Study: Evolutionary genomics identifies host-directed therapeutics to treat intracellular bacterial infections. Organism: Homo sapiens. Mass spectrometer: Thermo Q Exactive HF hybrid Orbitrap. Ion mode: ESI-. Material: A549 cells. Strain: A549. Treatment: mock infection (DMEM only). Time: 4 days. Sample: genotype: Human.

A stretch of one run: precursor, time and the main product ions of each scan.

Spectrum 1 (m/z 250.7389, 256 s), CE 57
strong (>30%): 78.919 80.917 250.739

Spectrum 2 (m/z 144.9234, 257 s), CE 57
strong (>30%): 115.921
medium (5-30%): 57.818 64.506 80.996 99.926 124.606

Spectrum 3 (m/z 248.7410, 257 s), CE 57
strong (>30%): 78.919 248.741
medium (5-30%): 80.917

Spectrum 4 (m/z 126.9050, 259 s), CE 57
strong (>30%): 126.905
weak (<5%): 125.158

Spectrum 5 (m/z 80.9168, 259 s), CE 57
strong (>30%): 80.917

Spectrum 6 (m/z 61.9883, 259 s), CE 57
strong (>30%): 61.988

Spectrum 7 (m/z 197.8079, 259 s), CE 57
strong (>30%): 160.842 162.839 197.808
weak (<5%): 78.919 154.071

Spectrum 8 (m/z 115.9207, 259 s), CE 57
strong (>30%): 99.926 115.921
weak (<5%): 53.927 55.916

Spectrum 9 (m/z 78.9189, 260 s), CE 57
strong (>30%): 78.919

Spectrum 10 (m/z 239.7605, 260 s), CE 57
strong (>30%): 160.842 239.761
medium (5-30%): 78.919 158.846

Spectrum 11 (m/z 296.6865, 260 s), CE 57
strong (>30%): 78.919 80.917 296.686

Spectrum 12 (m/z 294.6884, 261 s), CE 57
strong (>30%): 78.919 80.917 294.688
weak (<5%): 218.214
